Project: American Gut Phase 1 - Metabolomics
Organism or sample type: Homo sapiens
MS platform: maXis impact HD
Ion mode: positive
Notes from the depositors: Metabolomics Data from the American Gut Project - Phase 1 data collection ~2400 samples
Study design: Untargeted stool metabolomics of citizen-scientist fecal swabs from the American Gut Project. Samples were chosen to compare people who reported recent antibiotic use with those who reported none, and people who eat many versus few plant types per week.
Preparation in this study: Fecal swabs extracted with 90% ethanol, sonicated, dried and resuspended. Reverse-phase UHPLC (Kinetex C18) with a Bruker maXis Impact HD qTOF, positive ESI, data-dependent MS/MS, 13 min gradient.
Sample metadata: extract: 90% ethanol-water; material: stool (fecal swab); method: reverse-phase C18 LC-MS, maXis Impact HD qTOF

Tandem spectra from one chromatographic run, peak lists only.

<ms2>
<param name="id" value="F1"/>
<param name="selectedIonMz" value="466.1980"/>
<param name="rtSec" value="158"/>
<mzs>349.1824 350.1827 407.1881 408.1918 466.1972</mzs>
<intensities>16 3 81 10 100</intensities>
</ms2>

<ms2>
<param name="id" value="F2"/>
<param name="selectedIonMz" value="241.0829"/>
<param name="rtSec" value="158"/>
<mzs>119.0400 139.0533 146.0434 155.0464 161.0656 168.0544 181.0636 183.0724 190.0677 207.0531 212.0811 221.0716 229.9772 241.0829</mzs>
<intensities>8 8 10 11 15 11 16 8 30 9 25 10 7 100</intensities>
</ms2>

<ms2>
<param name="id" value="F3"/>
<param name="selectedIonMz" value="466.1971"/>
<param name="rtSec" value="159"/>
<mzs>349.1847 363.1737 407.1899 408.1937 466.1977</mzs>
<intensities>20 4 75 20 100</intensities>
</ms2>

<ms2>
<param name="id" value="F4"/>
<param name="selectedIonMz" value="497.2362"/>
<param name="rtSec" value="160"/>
<mzs>84.9586 165.8764 191.0968 215.0547 221.9461 243.1374 249.0394 253.8672 274.3179 309.0026 341.8774 380.8456 495.2418 497.2372</mzs>
<intensities>3 4 4 3 3 4 2 3 3 2 3 3 35 100</intensities>
</ms2>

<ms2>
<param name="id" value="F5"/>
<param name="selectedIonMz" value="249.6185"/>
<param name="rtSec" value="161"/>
<mzs>127.0814 139.0502 145.0139 152.0594 161.0673 163.0284 177.0464 183.0796 205.0896 207.0533 227.1030 232.1577 233.0685 240.1209</mzs>
<intensities>13 21 13 12 34 20 12 31 26 31 100 13 25 19</intensities>
</ms2>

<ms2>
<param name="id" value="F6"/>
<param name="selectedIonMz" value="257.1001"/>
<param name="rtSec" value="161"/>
<mzs>133.0203 142.9490 148.0381 159.0764 163.0284 177.0426 183.0830 203.0812 205.0866 212.0702 218.1031 225.0809 235.0743 239.1535</mzs>
<intensities>53 57 55 100 65 77 57 72 98 63 68 65 58 63</intensities>
</ms2>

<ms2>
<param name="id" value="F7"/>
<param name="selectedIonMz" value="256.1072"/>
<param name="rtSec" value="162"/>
<mzs>145.0153 146.0399 150.9935 161.0636 168.0532 181.0376 183.0741 184.8151 195.0499 205.0857 207.0538 227.1025 251.0821 256.1061</mzs>
<intensities>13 8 6 10 14 6 23 6 7 14 15 13 6 100</intensities>
</ms2>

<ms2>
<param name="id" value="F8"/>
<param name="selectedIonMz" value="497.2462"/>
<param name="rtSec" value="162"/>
<mzs>437.2355 495.2409 497.2458</mzs>
<intensities>11 100 5</intensities>
</ms2>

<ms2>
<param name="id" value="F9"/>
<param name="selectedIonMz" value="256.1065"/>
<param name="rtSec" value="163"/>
<mzs>145.0181 146.0397 159.0513 161.0632 163.0272 168.0539 174.0722 181.0652 183.0789 196.0857 205.0869 207.0531 218.0988 256.1063</mzs>
<intensities>6 8 5 8 11 20 13 4 7 4 8 5 5 100</intensities>
</ms2>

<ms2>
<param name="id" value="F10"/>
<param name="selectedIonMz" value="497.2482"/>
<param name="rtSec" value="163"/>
<mzs>437.2358 495.2410 497.2441</mzs>
<intensities>13 100 5</intensities>
</ms2>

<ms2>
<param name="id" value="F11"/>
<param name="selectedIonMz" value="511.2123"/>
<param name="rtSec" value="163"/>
<mzs>451.2146 509.2200 511.2090</mzs>
<intensities>17 100 19</intensities>
</ms2>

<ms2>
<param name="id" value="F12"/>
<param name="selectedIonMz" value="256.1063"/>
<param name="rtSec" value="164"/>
<mzs>139.0524 161.0628 168.0525 174.0750 177.0438 182.0790 183.0782 189.0386 203.0832 207.0572 225.0919 227.1032 251.0766 256.1082</mzs>
<intensities>15 20 21 12 10 11 31 8 9 9 9 19 11 100</intensities>
</ms2>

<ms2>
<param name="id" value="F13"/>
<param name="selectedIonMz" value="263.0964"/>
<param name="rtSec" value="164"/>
<mzs>133.0188 139.0498 159.0496 168.0519 174.0698 177.0400 181.0615 183.0768 197.0251 203.0694 212.0799 231.0486 233.0885 263.0992</mzs>
<intensities>18 11 16 21 13 11 11 11 9 9 21 10 10 100</intensities>
</ms2>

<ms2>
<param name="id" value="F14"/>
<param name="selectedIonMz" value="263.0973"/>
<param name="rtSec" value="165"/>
<mzs>126.0466 129.0317 139.0469 146.0401 159.0516 161.0628 168.0582 168.1093 190.0624 191.0847 203.0749 234.0930 251.0781 263.0962</mzs>
<intensities>10 9 12 18 28 34 10 10 13 10 16 17 11 100</intensities>
</ms2>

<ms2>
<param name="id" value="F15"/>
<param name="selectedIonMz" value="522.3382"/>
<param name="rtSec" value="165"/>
<mzs>89.0596 133.0855 177.1115 221.1364 503.3062 504.3094 505.3093 520.3325 522.3416</mzs>
<intensities>43 50 22 7 100 22 4 95 4</intensities>
</ms2>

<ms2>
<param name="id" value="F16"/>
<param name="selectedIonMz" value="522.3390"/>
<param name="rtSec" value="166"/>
<mzs>87.0435 89.0596 133.0856 177.1114 221.1370 503.3064 504.3083 505.3114 520.3329 522.3392</mzs>
<intensities>4 48 46 20 6 100 23 6 97 5</intensities>
</ms2>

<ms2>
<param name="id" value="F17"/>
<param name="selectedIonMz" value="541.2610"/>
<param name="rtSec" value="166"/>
<mzs>165.0133 234.0496 246.0347 389.8501 396.1502 407.6585 425.1544 425.6674 449.1183 472.1365 500.0470 539.2620 539.4271 541.2604</mzs>
<intensities>2 4 3 3 2 2 3 3 3 2 2 33 2 100</intensities>
</ms2>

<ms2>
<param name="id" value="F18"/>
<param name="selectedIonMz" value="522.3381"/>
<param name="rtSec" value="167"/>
<mzs>89.0600 133.0854 177.1123 221.1373 265.1659 503.3064 504.3099 505.3123 520.3334 522.3374</mzs>
<intensities>50 46 21 8 4 100 22 5 93 5</intensities>
</ms2>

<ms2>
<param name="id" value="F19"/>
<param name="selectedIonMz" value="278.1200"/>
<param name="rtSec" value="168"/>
<mzs>146.0403 161.0659 174.0734 177.0432 183.0767 196.0851 203.0766 205.0905 207.0531 227.1058 233.0700 234.0983 251.0777 278.1198</mzs>
<intensities>8 15 8 8 16 4 8 13 4 11 6 4 4 100</intensities>
</ms2>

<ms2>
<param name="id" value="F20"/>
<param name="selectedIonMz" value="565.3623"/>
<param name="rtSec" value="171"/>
<mzs>87.0441 89.0595 133.0856 177.1119 221.1393 265.1637 547.3320 548.3359 549.3381 565.3622</mzs>
<intensities>4 39 47 20 7 4 100 28 6 51</intensities>
</ms2>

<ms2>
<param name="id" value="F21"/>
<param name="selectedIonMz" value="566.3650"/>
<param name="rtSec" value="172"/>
<mzs>89.0594 133.0856 177.1120 221.1382 547.3322 548.3351 564.3595 566.3655</mzs>
<intensities>37 39 16 6 69 16 100 6</intensities>
</ms2>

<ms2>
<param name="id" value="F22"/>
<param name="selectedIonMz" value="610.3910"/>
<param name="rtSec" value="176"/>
<mzs>89.0596 133.0854 177.1111 591.3583 592.3628 608.3851 610.3904</mzs>
<intensities>31 31 12 46 12 100 7</intensities>
</ms2>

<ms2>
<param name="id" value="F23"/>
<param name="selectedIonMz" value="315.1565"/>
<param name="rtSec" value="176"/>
<mzs>89.0606 133.0838 144.0780 189.0395 207.0535 218.0982 233.0688 240.1177 249.1235 251.0842 271.1318 278.1010 293.1451 315.1570</mzs>
<intensities>18 9 9 5 11 5 5 4 3 5 4 3 8 100</intensities>
</ms2>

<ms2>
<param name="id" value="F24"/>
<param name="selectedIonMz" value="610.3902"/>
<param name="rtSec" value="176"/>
<mzs>89.0598 133.0855 177.1114 591.3583 592.3624 608.3855 610.3906</mzs>
<intensities>21 22 10 42 12 100 7</intensities>
</ms2>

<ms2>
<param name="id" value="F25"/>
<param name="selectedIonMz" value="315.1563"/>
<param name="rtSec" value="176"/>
<mzs>89.0595 133.0832 144.0774 166.0909 188.1026 205.0887 207.0522 210.1181 218.0952 233.0704 251.0781 277.0940 293.1440 315.1560</mzs>
<intensities>13 5 3 6 3 5 7 3 6 4 6 6 6 100</intensities>
</ms2>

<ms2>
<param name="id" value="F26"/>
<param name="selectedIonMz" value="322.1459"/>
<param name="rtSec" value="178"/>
<mzs>89.0581 146.0419 159.0518 168.0530 173.0783 181.0647 203.0751 205.0876 221.1375 233.0662 251.0821 271.1252 277.0944 322.1465</mzs>
<intensities>8 6 8 16 6 12 7 7 6 9 7 7 8 100</intensities>
</ms2>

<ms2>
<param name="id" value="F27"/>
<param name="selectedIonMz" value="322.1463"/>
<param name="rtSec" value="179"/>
<mzs>89.0606 146.0390 161.0670 163.0269 177.0459 181.0624 199.1273 205.0918 218.0964 247.1025 251.0749 271.1271 277.0958 322.1471</mzs>
<intensities>15 8 18 9 8 20 9 9 9 12 11 9 11 100</intensities>
</ms2>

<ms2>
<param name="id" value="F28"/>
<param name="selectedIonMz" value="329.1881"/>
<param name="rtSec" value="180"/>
<mzs>89.0607 121.0631 133.0870 144.0752 165.0813 166.0897 168.0553 177.1123 181.0692 203.0803 254.9359 283.1750 301.1260 327.2082</mzs>
<intensities>100 18 79 67 15 30 38 34 38 16 16 30 22 18</intensities>
</ms2>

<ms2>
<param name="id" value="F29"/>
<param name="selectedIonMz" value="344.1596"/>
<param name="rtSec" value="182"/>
<mzs>80.0568 89.0606 103.0399 126.0446 133.0862 151.0686 168.0536 190.0691 203.0746 210.1184 247.0965 271.1151 293.1436 344.1625</mzs>
<intensities>9 44 11 8 19 10 24 7 15 10 17 10 11 100</intensities>
</ms2>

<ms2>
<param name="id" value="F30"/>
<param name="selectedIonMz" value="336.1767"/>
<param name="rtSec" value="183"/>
<mzs>89.0592 133.0858 138.0521 144.0763 148.0784 164.0672 166.1206 177.1123 186.9974 188.0917 252.8074 265.0809 265.1698 319.2065</mzs>
<intensities>100 64 17 36 18 17 18 48 22 16 18 30 17 18</intensities>
</ms2>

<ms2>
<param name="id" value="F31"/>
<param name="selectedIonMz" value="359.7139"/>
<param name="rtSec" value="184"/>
<mzs>89.0603 133.0869 144.0754 166.0899 177.1113 188.1027 210.1156 221.1380 232.1287 283.1825 315.1556 337.1698 351.2002 351.7055</mzs>
<intensities>100 64 29 45 35 28 15 12 14 10 10 15 31 14</intensities>
</ms2>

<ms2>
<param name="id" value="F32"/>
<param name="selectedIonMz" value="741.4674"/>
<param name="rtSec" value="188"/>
<mzs>89.0608 103.0401 117.0915 131.0701 133.0855 134.0893 177.1103 178.1153 221.1431 265.1594 723.4360 724.4420 725.4435 741.4698</mzs>
<intensities>63 4 7 13 77 4 34 6 4 4 36 10 6 100</intensities>
</ms2>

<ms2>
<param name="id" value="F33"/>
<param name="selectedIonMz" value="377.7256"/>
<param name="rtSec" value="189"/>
<mzs>80.0547 89.0586 102.0674 103.0377 133.0842 155.0993 177.1130 199.1256 221.1362 243.1548 265.1671 362.2248 369.2114 371.2244</mzs>
<intensities>19 100 17 38 44 15 51 20 28 10 10 30 10 8</intensities>
</ms2>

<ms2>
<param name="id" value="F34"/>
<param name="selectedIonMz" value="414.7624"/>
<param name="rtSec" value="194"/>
<mzs>80.0547 89.0596 102.0680 103.0371 124.0810 133.0871 144.0818 155.0985 175.0998 177.1138 199.1274 221.1350 243.1527 413.2107</mzs>
<intensities>10 58 12 15 16 100 11 22 11 90 30 36 26 34</intensities>
</ms2>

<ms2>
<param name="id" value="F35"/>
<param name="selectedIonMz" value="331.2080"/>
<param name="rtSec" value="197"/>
<mzs>135.1150 149.0623 186.0554 201.0078 248.9007 248.9620 255.1130 256.0891 256.9351 265.0775 305.2154 329.1549 329.1907 331.2094</mzs>
<intensities>3 3 3 3 3 5 3 3 3 3 3 3 11 100</intensities>
</ms2>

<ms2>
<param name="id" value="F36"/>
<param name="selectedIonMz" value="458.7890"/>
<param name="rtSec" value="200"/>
<mzs>80.0552 89.0596 90.0637 102.0670 103.0377 103.0728 124.0785 133.0850 177.1106 221.1380 243.1519 265.1648 450.2705 457.2266</mzs>
<intensities>12 86 14 13 14 11 24 100 55 30 22 13 12 12</intensities>
</ms2>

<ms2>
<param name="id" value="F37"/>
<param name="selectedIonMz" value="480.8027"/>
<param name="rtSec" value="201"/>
<mzs>80.0536 89.0606 131.0633 133.0856 134.0890 144.0770 166.0892 177.1121 199.1275 221.1361 265.1666 397.2350 472.2798 479.2441</mzs>
<intensities>19 100 13 93 22 15 20 57 26 20 13 14 16 38</intensities>
</ms2>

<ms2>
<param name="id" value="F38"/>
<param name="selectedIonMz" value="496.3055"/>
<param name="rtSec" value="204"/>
<mzs>89.0598 103.0361 124.0812 133.0855 155.0988 177.1100 199.1259 221.1388 232.1318 243.1472 276.1573 465.1992 487.7957 494.2655</mzs>
<intensities>100 19 20 76 15 52 27 35 13 17 16 13 26 25</intensities>
</ms2>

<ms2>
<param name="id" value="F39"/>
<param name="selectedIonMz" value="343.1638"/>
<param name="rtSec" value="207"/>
<mzs>130.9992 170.0950 186.9874 191.1395 249.1504 279.9910 310.2426 314.0740 317.1239 321.0671 326.9124 329.8270 331.1280 343.1670</mzs>
<intensities>7 8 7 7 9 9 7 11 10 7 8 8 14 100</intensities>
</ms2>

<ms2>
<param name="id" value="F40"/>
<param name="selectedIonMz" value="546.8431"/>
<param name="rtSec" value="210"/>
<mzs>89.0589 133.0851 166.0909 177.1083 178.1059 210.1122 221.1402 233.1378 243.1506 265.1624 309.1967 518.3151 545.2851 546.8506</mzs>
<intensities>89 100 31 71 17 16 82 14 28 21 41 15 36 27</intensities>
</ms2>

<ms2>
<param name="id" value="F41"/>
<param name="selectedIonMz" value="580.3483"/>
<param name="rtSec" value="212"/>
<mzs>89.0588 131.0740 133.0858 177.1125 199.1266 221.1324 254.1405 265.1656 295.6948 568.8576 569.8467 571.3353 577.3685 578.3764</mzs>
<intensities>94 16 100 49 17 15 15 17 24 25 18 27 47 19</intensities>
</ms2>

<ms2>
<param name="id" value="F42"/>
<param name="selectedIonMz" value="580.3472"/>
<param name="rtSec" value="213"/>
<mzs>89.0603 102.0704 133.0853 155.1008 177.1143 199.1265 221.1371 243.1507 265.1644 568.8571 571.3366 571.8380 578.3824 580.3404</mzs>
<intensities>44 15 100 16 39 13 23 26 23 20 32 17 17 19</intensities>
</ms2>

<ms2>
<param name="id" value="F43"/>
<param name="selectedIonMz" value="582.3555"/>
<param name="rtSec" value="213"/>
<mzs>87.0459 89.0597 117.0879 133.0870 147.0602 177.1122 195.0398 199.1251 221.1373 254.1459 265.1619 312.7910 571.3445 580.3469</mzs>
<intensities>22 98 17 100 13 51 10 16 32 15 24 10 17 16</intensities>
</ms2>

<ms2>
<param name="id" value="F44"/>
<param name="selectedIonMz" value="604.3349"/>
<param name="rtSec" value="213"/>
<mzs>89.0592 133.0873 144.0750 177.1092 210.1175 232.1295 276.1519 593.3394 593.8484 594.3455 601.3270 601.8557 602.3635 604.3350</mzs>
<intensities>25 60 28 30 12 14 13 24 55 16 33 78 64 100</intensities>
</ms2>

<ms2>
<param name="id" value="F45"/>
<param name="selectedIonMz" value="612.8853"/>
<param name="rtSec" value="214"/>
<mzs>87.0428 89.0592 131.0680 133.0856 177.1125 199.1272 221.1391 243.1525 265.1621 397.2402 604.3687 611.3411 611.3663 612.8896</mzs>
<intensities>18 100 20 53 18 16 40 16 16 24 13 16 19 16</intensities>
</ms2>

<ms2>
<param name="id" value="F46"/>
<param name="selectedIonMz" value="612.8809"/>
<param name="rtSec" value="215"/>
<mzs>87.0435 89.0606 117.0905 124.0767 133.0851 166.0880 177.1119 221.1366 232.1258 276.1509 283.1803 604.8725 609.3563 611.3264</mzs>
<intensities>17 40 14 10 100 13 39 25 17 15 20 12 12 36</intensities>
</ms2>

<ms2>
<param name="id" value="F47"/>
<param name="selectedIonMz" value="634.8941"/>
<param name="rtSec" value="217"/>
<mzs>87.0457 89.0584 131.0672 133.0867 177.1131 265.1660 296.1958 318.2040 397.2437 519.8311 623.3836 626.3786 633.3430 634.8944</mzs>
<intensities>18 46 16 87 100 19 14 20 16 17 20 32 49 34</intensities>
</ms2>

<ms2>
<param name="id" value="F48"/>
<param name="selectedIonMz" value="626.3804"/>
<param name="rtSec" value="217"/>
<mzs>89.0607 133.0848 146.0965 177.1132 221.1385 243.1507 245.9381 478.9957 541.0117 622.0203 623.0363 623.8604 624.0287 624.3710</mzs>
<intensities>24 41 9 12 16 12 10 8 10 9 100 13 41 12</intensities>
</ms2>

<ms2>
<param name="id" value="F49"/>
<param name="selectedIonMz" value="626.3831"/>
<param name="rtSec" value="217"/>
<mzs>89.0595 133.0851 177.1137 221.1363 287.9402 393.9677 413.9782 541.0090 622.0278 623.0347 624.0345</mzs>
<intensities>7 10 7 5 4 7 7 12 5 100 21</intensities>
</ms2>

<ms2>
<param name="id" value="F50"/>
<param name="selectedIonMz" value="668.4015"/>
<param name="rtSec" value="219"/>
<mzs>89.0602 133.0851 155.0971 175.0942 177.1087 656.9019 657.4106 657.9081 659.3883 659.8787 665.4266 665.9036 666.4209 668.4043</mzs>
<intensities>77 54 19 12 37 36 21 21 24 12 100 21 23 45</intensities>
</ms2>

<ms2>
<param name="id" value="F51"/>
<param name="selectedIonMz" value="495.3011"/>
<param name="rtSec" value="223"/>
<mzs>89.0581 124.0797 133.0848 166.0912 175.0918 177.1143 188.1030 199.1227 219.1157 221.1420 276.1568 397.2091 455.0045 487.5120</mzs>
<intensities>67 37 100 27 14 23 22 24 16 17 16 14 21 17</intensities>
</ms2>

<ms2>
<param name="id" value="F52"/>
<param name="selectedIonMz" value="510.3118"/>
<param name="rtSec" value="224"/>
<mzs>89.0606 124.0773 133.0836 137.0620 142.0992 144.0782 166.0911 177.1122 215.1245 221.1370 254.1419 265.1502 285.8491 287.1401</mzs>
<intensities>100 19 48 10 13 19 13 23 13 12 18 11 9 13</intensities>
</ms2>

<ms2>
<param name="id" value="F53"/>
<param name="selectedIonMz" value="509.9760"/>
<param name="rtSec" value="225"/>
<mzs>87.0424 89.0612 117.0907 124.0816 133.0845 166.0917 177.1128 199.1233 210.1250 215.1241 240.1221 243.1543 259.1754 468.7826</mzs>
<intensities>11 50 11 18 100 11 28 11 19 12 12 18 11 11</intensities>
</ms2>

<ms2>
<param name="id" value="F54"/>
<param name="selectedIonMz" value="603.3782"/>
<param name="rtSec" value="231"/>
<mzs>133.0843 134.0914 197.1163 215.1278 216.1293 259.1518 298.1528 303.1831 347.1980 391.2390 567.3415 568.3395 585.3409 603.3784</mzs>
<intensities>10 5 9 100 10 21 6 14 11 8 19 9 24 31</intensities>
</ms2>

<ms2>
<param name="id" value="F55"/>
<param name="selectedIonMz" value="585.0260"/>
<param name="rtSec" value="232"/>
<mzs>80.0550 89.0601 102.0671 124.0809 133.0849 177.1119 188.1046 199.1202 215.1303 221.1373 243.1525 291.2027 535.3204 577.0381</mzs>
<intensities>30 30 17 20 100 53 24 19 65 21 30 18 16 18</intensities>
</ms2>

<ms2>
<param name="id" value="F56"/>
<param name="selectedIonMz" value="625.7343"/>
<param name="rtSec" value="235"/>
<mzs>204.9732 245.9359 247.9327 265.9453 331.9509 393.9714 455.9855 475.9935 477.9899 540.0086 558.0172 622.0284 623.0296 624.0314</mzs>
<intensities>5 9 8 5 8 7 7 7 8 15 10 100 54 10</intensities>
</ms2>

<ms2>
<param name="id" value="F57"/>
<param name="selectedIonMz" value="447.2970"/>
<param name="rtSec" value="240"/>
<mzs>111.0813 214.1065 242.9437 261.9922 327.1086 344.0039 364.0959 399.3035 425.9915 427.1215 428.0025 431.3422 445.2384 447.2918</mzs>
<intensities>7 9 7 12 7 7 8 7 7 7 8 7 8 100</intensities>
</ms2>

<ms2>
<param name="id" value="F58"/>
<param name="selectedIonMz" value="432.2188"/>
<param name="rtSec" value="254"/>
<mzs>137.0947 175.1133 176.1145 235.1323 236.1521 255.1200 273.2577 289.1783 295.1520 355.0273 355.1940 397.0523 407.2038 415.2326</mzs>
<intensities>8 14 16 100 11 9 11 9 17 10 10 11 11 10</intensities>
</ms2>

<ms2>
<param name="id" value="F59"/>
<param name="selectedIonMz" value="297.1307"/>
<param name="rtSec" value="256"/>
<mzs>95.0870 144.0908 207.1301 215.1320 215.9018 235.1377 237.1155 239.2417 263.1612 279.0352 279.2154 287.1241 295.1576 297.1331</mzs>
<intensities>18 7 6 15 6 7 17 5 8 6 11 7 13 100</intensities>
</ms2>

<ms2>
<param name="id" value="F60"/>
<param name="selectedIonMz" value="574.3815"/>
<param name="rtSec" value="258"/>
<mzs>89.0596 143.1065 144.1135 177.1166 185.1332 211.1834 243.1452 304.9389 401.1537 431.7584 476.1895 557.3604 558.3823 574.3890</mzs>
<intensities>16 100 11 13 8 11 8 7 8 8 8 30 8 51</intensities>
</ms2>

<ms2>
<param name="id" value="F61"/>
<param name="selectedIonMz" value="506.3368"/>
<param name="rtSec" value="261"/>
<mzs>88.1146 173.1278 181.0866 195.1441 199.1234 227.0618 269.9820 378.2690 404.1602 472.1346 476.7517 499.7921 504.4396 506.3347</mzs>
<intensities>18 17 15 12 21 12 14 10 11 15 12 12 13 100</intensities>
</ms2>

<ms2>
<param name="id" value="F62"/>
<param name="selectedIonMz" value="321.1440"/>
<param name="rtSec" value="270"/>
<mzs>83.0856 121.0682 151.0100 166.9143 303.9363 305.1430 321.1457</mzs>
<intensities>7 5 6 5 4 7 100</intensities>
</ms2>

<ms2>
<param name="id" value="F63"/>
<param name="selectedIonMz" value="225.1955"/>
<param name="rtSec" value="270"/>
<mzs>83.0854 85.0295 107.0835 110.0963 113.0974 115.0397 115.0550 180.0159 190.9583 195.1014 200.9618 204.0928 213.9704 225.1978</mzs>
<intensities>9 8 8 8 8 8 11 9 9 8 9 13 10 100</intensities>
</ms2>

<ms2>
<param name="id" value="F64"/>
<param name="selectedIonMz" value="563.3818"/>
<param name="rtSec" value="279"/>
<mzs>124.0626 197.0724 198.9495 242.0778 345.8782 383.1982 427.9449 428.1443 447.4489 472.1718 485.5750 512.1650 547.3365 563.3798</mzs>
<intensities>7 13 7 7 7 9 8 7 9 7 8 11 10 100</intensities>
</ms2>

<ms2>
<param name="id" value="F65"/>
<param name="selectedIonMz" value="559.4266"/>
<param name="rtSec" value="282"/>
<mzs>115.0757 117.0893 175.1316 230.1501 251.1755 291.2165 292.1250 309.1663 353.1201 454.8137 512.2955 541.3959 557.2950 559.4239</mzs>
<intensities>18 87 58 17 17 52 18 18 17 22 19 100 59 34</intensities>
</ms2>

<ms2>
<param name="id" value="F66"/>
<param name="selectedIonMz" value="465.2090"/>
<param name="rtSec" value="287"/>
<mzs>123.1186 145.0958 147.1112 185.1287 225.1821 325.1964 343.1909 345.1657 347.1844 370.9403 385.2177 407.1778 463.2600 465.2128</mzs>
<intensities>10 19 10 10 10 10 11 12 10 10 11 14 18 100</intensities>
</ms2>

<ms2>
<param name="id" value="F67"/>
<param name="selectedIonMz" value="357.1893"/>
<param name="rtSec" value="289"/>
<mzs>179.1418 249.1833 254.8429 266.9660 278.9814 297.0012 307.2177 309.0324 332.3055 337.3859 355.2527 357.1866</mzs>
<intensities>9 7 6 6 6 8 6 8 7 7 19 100</intensities>
</ms2>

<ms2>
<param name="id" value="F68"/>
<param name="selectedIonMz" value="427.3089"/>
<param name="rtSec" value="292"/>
<mzs>171.1376 172.1403 409.2805 410.2826</mzs>
<intensities>100 11 13 6</intensities>
</ms2>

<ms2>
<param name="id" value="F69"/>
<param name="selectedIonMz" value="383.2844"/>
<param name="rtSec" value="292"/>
<mzs>171.1380 172.1409 365.2543 366.2573</mzs>
<intensities>100 10 14 4</intensities>
</ms2>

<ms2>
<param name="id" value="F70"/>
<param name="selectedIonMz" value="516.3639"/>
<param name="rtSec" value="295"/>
<mzs>89.0597 133.0855 171.1376 172.1411 497.3327 498.3324 514.3579</mzs>
<intensities>5 5 100 9 19 5 19</intensities>
</ms2>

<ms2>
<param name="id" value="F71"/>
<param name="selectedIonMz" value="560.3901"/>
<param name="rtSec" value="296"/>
<mzs>89.0594 133.0848 171.1376 172.1411 541.3578 542.3613 558.3853</mzs>
<intensities>5 5 100 11 19 4 35</intensities>
</ms2>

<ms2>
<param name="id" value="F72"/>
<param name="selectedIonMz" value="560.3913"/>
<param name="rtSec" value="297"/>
<mzs>89.0593 133.0852 171.1377 172.1409 541.3585 542.3596 558.3851</mzs>
<intensities>5 5 100 11 24 7 50</intensities>
</ms2>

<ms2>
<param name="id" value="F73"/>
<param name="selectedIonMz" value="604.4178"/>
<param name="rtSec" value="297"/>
<mzs>89.0596 133.0853 171.1378 172.1412 585.3831 602.4121</mzs>
<intensities>6 5 100 12 13 46</intensities>
</ms2>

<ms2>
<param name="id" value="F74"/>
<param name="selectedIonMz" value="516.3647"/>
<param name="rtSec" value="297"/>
<mzs>133.0848 171.1378 172.1421 497.3303 514.3564</mzs>
<intensities>5 100 9 15 20</intensities>
</ms2>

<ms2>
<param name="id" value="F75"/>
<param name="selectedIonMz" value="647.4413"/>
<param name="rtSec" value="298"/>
<mzs>89.0590 133.0850 171.1379 172.1423 629.4093 630.4147 647.4395</mzs>
<intensities>6 6 100 9 15 6 25</intensities>
</ms2>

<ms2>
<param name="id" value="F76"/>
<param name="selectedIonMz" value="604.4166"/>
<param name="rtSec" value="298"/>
<mzs>89.0600 133.0855 171.1378 172.1412 585.3856 602.4125</mzs>
<intensities>5 6 100 12 14 50</intensities>
</ms2>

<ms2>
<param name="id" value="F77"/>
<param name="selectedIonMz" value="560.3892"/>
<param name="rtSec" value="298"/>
<mzs>89.0594 133.0862 171.1378 172.1415 541.3594 542.3622 558.3836</mzs>
<intensities>4 6 100 11 23 6 41</intensities>
</ms2>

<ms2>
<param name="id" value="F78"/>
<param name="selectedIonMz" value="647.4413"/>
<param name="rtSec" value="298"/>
<mzs>89.0597 133.0859 171.1378 172.1405 629.4108 630.4165 647.4412</mzs>
<intensities>5 9 100 10 16 4 25</intensities>
</ms2>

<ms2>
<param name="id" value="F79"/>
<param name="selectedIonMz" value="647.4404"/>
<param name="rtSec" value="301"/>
<mzs>89.0591 133.0850 171.1374 172.1398 629.4142 647.4352</mzs>
<intensities>7 10 100 8 11 14</intensities>
</ms2>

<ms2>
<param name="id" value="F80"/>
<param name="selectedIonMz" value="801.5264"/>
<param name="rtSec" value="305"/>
<mzs>411.2503 412.2545 413.2654 414.2655 799.5108</mzs>
<intensities>100 26 30 7 5</intensities>
</ms2>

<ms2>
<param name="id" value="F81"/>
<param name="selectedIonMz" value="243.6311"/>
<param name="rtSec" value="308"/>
<mzs>75.0581 115.1114 121.1000 123.1125 131.9722 202.1855 209.1037 213.0912 213.1630 223.1185 227.2049 230.0936 232.1202 241.1216</mzs>
<intensities>30 21 51 39 25 23 28 26 21 71 27 29 100 42</intensities>
</ms2>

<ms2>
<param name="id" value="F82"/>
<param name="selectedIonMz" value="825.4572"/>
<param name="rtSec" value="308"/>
<mzs>437.1944 438.1979 439.2007</mzs>
<intensities>100 22 11</intensities>
</ms2>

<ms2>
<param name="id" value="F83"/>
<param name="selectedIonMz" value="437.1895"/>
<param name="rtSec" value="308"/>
<mzs>121.1050 225.1799 255.1510 258.9091 303.1261 391.1267 393.1494 409.1588 412.1252 414.1593 428.2971 430.1327 432.1248 437.1922</mzs>
<intensities>6 6 5 6 8 12 6 9 7 5 5 7 5 100</intensities>
</ms2>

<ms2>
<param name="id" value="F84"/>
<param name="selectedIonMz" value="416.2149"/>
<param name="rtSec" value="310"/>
<mzs>119.0848 120.0869 135.0813 281.1368</mzs>
<intensities>100 17 19 4</intensities>
</ms2>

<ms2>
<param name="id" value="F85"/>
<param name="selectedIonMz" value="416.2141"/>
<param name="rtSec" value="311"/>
<mzs>119.0850 120.0904 135.0787 281.1400 409.1528</mzs>
<intensities>100 11 6 5 4</intensities>
</ms2>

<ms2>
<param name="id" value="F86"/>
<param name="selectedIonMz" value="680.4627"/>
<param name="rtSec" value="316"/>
<mzs>89.0576 335.1631 336.1735 357.1454 369.1732 415.2706 561.3134 584.4161 600.8819 605.2231 623.3126 647.3482 677.2203 680.4614</mzs>
<intensities>4 18 10 6 4 4 5 8 5 4 4 6 4 100</intensities>
</ms2>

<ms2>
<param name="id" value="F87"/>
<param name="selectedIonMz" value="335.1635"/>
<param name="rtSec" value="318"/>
<mzs>81.0703 95.0849 105.0359 123.1059 151.1169 173.0281 198.1992 215.0854 227.2225 258.2133 281.2401 304.1408 333.1130 335.1613</mzs>
<intensities>6 6 10 7 7 8 7 6 7 6 7 10 7 100</intensities>
</ms2>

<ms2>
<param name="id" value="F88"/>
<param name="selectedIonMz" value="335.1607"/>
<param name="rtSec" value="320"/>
<mzs>85.1038 141.1298 196.1760 218.2079 220.8728 255.2281 278.2566 310.1154 319.2232 319.2943 332.1964 333.2582 335.1653</mzs>
<intensities>9 13 10 8 5 9 7 7 8 6 7 8 100</intensities>
</ms2>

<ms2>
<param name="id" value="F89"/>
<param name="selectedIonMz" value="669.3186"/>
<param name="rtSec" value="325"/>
<mzs>233.1747 244.1261 325.1688 338.1723 357.1474 358.1477 375.1534 461.2964 513.2260 547.2776 588.2398 613.3372 660.1507 667.3421</mzs>
<intensities>8 7 7 8 100 18 9 9 8 12 8 11 7 11</intensities>
</ms2>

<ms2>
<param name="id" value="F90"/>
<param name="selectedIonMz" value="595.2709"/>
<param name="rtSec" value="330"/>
<mzs>77.0512 80.0531 145.0983 201.1884 227.2047 289.1087 475.2175 493.7543 504.3255 535.2548 536.2532 575.0739 584.2040 595.2776</mzs>
<intensities>14 12 30 13 13 12 20 12 15 39 27 12 13 100</intensities>
</ms2>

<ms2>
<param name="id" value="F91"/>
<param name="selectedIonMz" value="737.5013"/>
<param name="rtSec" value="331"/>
<mzs>133.0907 211.1469 228.1478 268.9966 284.1269 397.2144 401.1689 419.1819 437.1495 476.4429 650.2953 694.3528 717.3743 737.4949</mzs>
<intensities>20 9 9 8 10 9 11 16 11 10 9 9 11 100</intensities>
</ms2>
